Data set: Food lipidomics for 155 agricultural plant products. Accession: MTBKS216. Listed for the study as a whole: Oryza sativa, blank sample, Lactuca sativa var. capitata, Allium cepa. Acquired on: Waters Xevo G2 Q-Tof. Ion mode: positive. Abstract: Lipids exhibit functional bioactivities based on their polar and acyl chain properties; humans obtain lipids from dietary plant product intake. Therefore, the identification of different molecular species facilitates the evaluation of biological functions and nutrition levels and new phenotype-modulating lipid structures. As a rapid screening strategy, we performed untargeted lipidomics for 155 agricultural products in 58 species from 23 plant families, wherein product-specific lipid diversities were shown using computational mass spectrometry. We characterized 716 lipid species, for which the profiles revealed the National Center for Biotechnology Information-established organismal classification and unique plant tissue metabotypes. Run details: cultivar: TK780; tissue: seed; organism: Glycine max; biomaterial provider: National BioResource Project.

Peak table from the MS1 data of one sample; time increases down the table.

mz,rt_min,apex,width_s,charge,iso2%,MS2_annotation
904.6358,8.95,7.2e3,11,-,-,
1016.8849,8.95,6.4e3,13,1,-,
991.6693,8.95,6.2e3,13,-,-,
989.6687,8.95,5.8e3,13,-,-,
1030.8962,8.95,4.4e3,9,1,-,
970.8391,8.99,4.0e3,17,1,-,
884.7906,8.99,2.5e3,13,-,-,
926.8139,9.03,4.1e5,15,1,23,TG 56:5; C59H104O6 [M+NH4]+
862.7827,9.03,1.0e5,9,1,20,TG 51:2; C54H100O6 [M+NH4]+
906.7586,9.03,3.4e3,7,-,-,
967.8421,9.06,8.7e3,13,1,-,
974.8713,9.06,3.6e3,11,1,-,
939.8246,9.06,3.6e3,6,-,-,
873.7679,9.06,2.6e3,17,-,-,
956.8486,9.06,2.5e3,19,1,-,
888.7988,9.10,3.0e5,8,1,19,TG 53:3; C56H102O6 [M+NH4]+
914.8123,9.10,5.1e4,10,1,26,
824.7679,9.10,3.9e4,8,-,-,
850.7831,9.13,1.7e6,8,1,17,
966.8625,9.13,3.8e3,8,-,-,
876.7986,9.20,3.8e6,11,1,18,TG 52:2; C55H102O6 [M+NH4]+
917.8250,9.20,6.9e4,11,1,23,C57H109N2O6+
877.1710,9.20,6.9e4,9,-,-,
877.6853,9.20,5.0e4,13,-,-,
877.9407,9.20,1.8e4,7,-,-,
877.1214,9.20,1.3e4,7,-,-,
992.8846,9.20,5.3e3,11,-,-,
877.3942,9.20,5.1e3,11,-,-,
967.6700,9.20,3.9e3,7,-,-,
876.6885,9.23,4.5e4,15,-,-,
877.0367,9.23,6.3e3,7,-,-,
946.8457,9.23,4.5e3,19,1,-,
603.5342,9.23,4.0e3,11,-,-,
965.6632,9.23,3.2e3,13,-,-,
902.8142,9.31,4.0e6,13,1,19,TG 54:3; C57H104O6 [M+NH4]+
903.1917,9.31,7.7e4,9,2,-,
904.1889,9.31,6.7e4,9,-,-,
904.9239,9.31,5.2e4,9,-,-,
905.1765,9.31,4.3e4,9,-,-,
904.7001,9.31,3.5e4,11,-,-,
903.9151,9.31,2.2e4,9,-,-,
903.1411,9.31,1.5e4,11,-,-,
692.6331,9.31,5.9e3,13,1,-,
991.6846,9.31,4.7e3,11,1,94,
907.8166,9.31,3.9e3,21,-,-,
885.7906,9.31,2.5e3,15,-,-,
943.8399,9.34,7.1e4,15,1,25,C59H111N2O6+
902.7069,9.34,4.3e4,13,-,-,
952.8305,9.34,2.3e4,9,1,27,
1018.8950,9.34,6.2e3,13,-,-,
1032.9089,9.34,3.2e3,13,-,-,
923.7436,9.38,2.6e3,11,1,-,
864.7990,9.41,3.6e4,9,1,-,TG 51:1; C54H102O6 [M+NH4]+
940.8300,9.41,3.2e4,13,1,25,
907.7637,9.41,4.8e3,13,-,-,
973.8689,9.41,3.1e3,17,-,-,
928.8293,9.48,9.6e5,10,1,20,TG 56:4; C59H106O6 [M+NH4]+
890.8137,9.48,9.5e4,12,1,23,TG 53:2; C56H104O6 [M+NH4]+
969.8575,9.48,3.2e4,8,1,29,C61H113N2O6+
929.7214,9.48,1.3e4,15,-,-,
1044.9165,9.48,3.9e3,6,1,-,
933.7828,9.52,1.1e4,8,1,-,
680.6304,9.52,6.7e3,8,-,-,
950.7649,9.52,3.4e3,8,-,-,
916.8284,9.55,3.8e4,10,1,22,TG 55:3; C58H106O6 [M+NH4]+
966.8415,9.55,9.5e3,8,1,-,
874.7704,9.55,3.3e3,21,-,-,
852.7971,9.59,2.7e4,8,1,-,
883.7714,9.59,7.6e3,8,-,-,
899.7491,9.59,4.2e3,6,-,-,
878.8128,9.62,9.9e5,11,1,19,TG 52:1; C55H104O6 [M+NH4]+
919.8391,9.62,3.1e4,11,1,24,
995.8751,9.62,1.1e4,11,-,-,
996.8619,9.62,4.1e3,13,-,-,
954.8440,9.65,4.1e5,11,1,24,C61H112NO6+
904.6805,9.69,1.2e4,15,-,-,
904.8279,9.73,1.8e6,13,1,18,TG 54:2; C57H106O6 [M+NH4]+
942.8435,9.73,6.9e4,9,1,24,C60H112NO6+
945.8541,9.73,4.7e4,11,1,25,C59H113N2O6+
694.6464,9.73,2.1e4,13,1,15,
905.9811,9.73,5.4e3,6,-,-,
1020.9108,9.73,4.5e3,13,-,-,
397.3815,9.73,3.4e3,11,-,-,
1034.9269,9.73,2.8e3,13,1,-,
925.7556,9.76,3.3e3,10,1,23,
909.7901,9.79,6.4e3,19,1,25,
930.8429,9.83,6.2e5,10,1,22,TG 56:3; C59H108O6 [M+NH4]+
980.8570,9.83,2.2e4,8,1,21,TG 60:6; C63H110O6 [M+NH4]+
971.8696,9.86,2.1e4,12,1,27,
935.8004,9.86,1.0e4,6,1,20,
951.7722,9.86,3.2e3,8,-,-,
968.8571,9.89,6.5e4,10,1,29,TG 59:5; C62H110O6 [M+NH4]+
892.8249,9.89,1.5e4,12,1,14,
956.8586,9.97,1.1e6,10,1,22,TG 58:4; C61H110O6 [M+NH4]+
997.8853,9.97,3.2e4,8,1,30,C63H117N2O6+
1072.9378,9.97,4.2e3,8,1,19,
956.7527,10.00,2.0e4,12,-,-,
977.7904,10.00,4.2e3,12,1,25,
1026.8953,10.00,3.0e3,8,-,-,
918.8443,10.03,5.1e4,7,1,23,C58H112NO6+
